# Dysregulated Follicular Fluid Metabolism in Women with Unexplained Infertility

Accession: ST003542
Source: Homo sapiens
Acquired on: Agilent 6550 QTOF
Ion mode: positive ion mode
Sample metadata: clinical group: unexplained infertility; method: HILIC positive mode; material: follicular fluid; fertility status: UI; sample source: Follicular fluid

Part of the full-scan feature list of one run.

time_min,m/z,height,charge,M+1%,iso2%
11.95,730.701,1.3e3,-,-,-
12.05,172.131,5.3e3,-,-,-
12.05,143.000,3.9e3,-,-,-
12.05,242.100,3.3e3,-,-,-
12.05,136.060,2.5e3,-,-,-
12.05,201.042,2.3e3,-,-,-
12.05,129.992,2.2e3,-,-,-
12.05,258.107,1.7e3,-,-,-
12.05,331.092,1.1e3,-,-,-
12.05,380.855,9.9e2,-,-,-
12.05,433.244,9.7e2,-,-,-
12.11,452.839,1.9e3,-,-,-
12.11,260.148,1.2e3,-,-,-
12.11,328.170,1.2e3,-,-,-
12.11,692.748,1.0e3,-,-,-
12.19,354.864,5.3e3,-,-,-
12.19,172.095,2.7e3,-,-,-
12.19,278.120,9.9e2,-,-,-
12.24,202.080,9.5e3,1,18,-
12.24,114.064,7.5e3,-,-,-
12.24,260.072,5.3e3,-,-,-
12.24,309.180,3.8e3,-,-,-
12.24,202.105,2.7e3,-,-,-
12.24,282.151,1.9e3,-,-,-
12.24,127.071,1.7e3,-,-,-
12.24,104.069,1.4e3,-,-,-
12.24,399.208,1.1e3,-,-,-
12.24,549.300,1.0e3,-,-,-
12.24,129.064,9.8e2,-,-,-
12.24,567.276,9.6e2,-,-,-
12.34,211.067,8.5e3,-,-,-
12.34,220.079,2.5e3,-,-,-
12.34,298.093,2.3e3,-,-,-
12.34,110.035,2.1e3,-,-,-
12.34,261.125,2.0e3,-,-,-
12.34,174.077,1.9e3,-,-,-
12.34,155.116,1.2e3,-,-,-
12.40,294.116,8.0e3,-,-,-
12.40,224.090,3.2e3,-,-,-
12.40,100.075,2.8e3,-,-,-
12.40,232.116,2.2e3,-,-,-
12.40,690.861,1.2e3,-,-,-
12.40,389.181,1.0e3,-,-,-
12.48,187.105,7.3e3,-,-,-
12.48,208.059,7.1e3,-,-,-
12.48,287.120,3.1e3,-,-,-
12.48,196.059,2.7e3,-,-,-
12.48,140.068,1.9e3,-,-,-
12.48,294.147,1.8e3,-,-,-
12.48,217.117,1.8e3,-,-,-
12.48,178.024,1.7e3,-,-,-
12.48,325.177,1.7e3,-,-,-
12.48,207.119,1.2e3,-,-,-
12.53,146.080,7.6e3,-,-,-
12.53,126.054,5.4e3,-,-,-
12.53,256.080,3.5e3,-,-,-
12.53,226.070,3.1e3,-,-,-
12.53,440.239,2.6e3,-,-,-
12.53,160.109,2.0e3,-,-,-
12.53,240.089,1.8e3,-,-,-
12.63,159.111,4.9e3,-,-,-
12.63,306.151,2.9e3,-,-,-
12.63,310.180,1.6e3,-,-,-
12.63,229.097,1.5e3,-,-,-
12.68,206.115,6.6e3,-,-,-
12.68,120.064,4.7e3,-,-,-
12.68,304.096,4.5e3,-,-,-
12.68,288.141,2.7e3,-,-,-
12.68,246.094,2.0e3,-,-,-
12.68,456.961,1.2e3,-,-,-
12.77,197.052,3.9e3,-,-,-
12.77,552.244,3.5e3,-,-,-
12.77,229.115,3.1e3,-,-,-
12.77,262.049,2.3e3,-,-,-
12.77,200.053,2.0e3,-,-,-
12.77,152.048,1.7e3,-,-,-
12.77,182.043,1.6e3,-,-,-
12.77,188.034,1.3e3,-,-,-
12.82,284.077,4.7e3,-,-,-
12.82,314.037,1.2e3,-,-,-
12.82,370.197,1.2e3,-,-,-
12.92,339.186,2.5e3,-,-,-
12.92,356.168,2.4e3,-,-,-
12.92,246.131,1.4e3,-,-,-
12.92,136.072,1.4e3,-,-,-
12.92,293.184,1.2e3,-,-,-
12.98,550.142,7.3e3,-,-,-
12.98,142.086,1.7e3,-,-,-
13.07,309.180,4.2e3,-,-,-
13.07,251.100,3.9e3,-,-,-
13.07,188.092,2.9e3,-,-,-
13.07,100.080,2.7e3,-,-,-
13.07,408.189,2.2e3,-,-,-
13.07,232.079,1.8e3,-,-,-
13.07,349.081,1.4e3,-,-,-
13.07,328.166,1.3e3,-,-,-
13.07,190.105,1.3e3,-,-,-
13.07,418.161,1.2e3,-,-,-
13.07,407.156,1.2e3,-,-,-
13.13,146.043,8.8e3,-,-,-
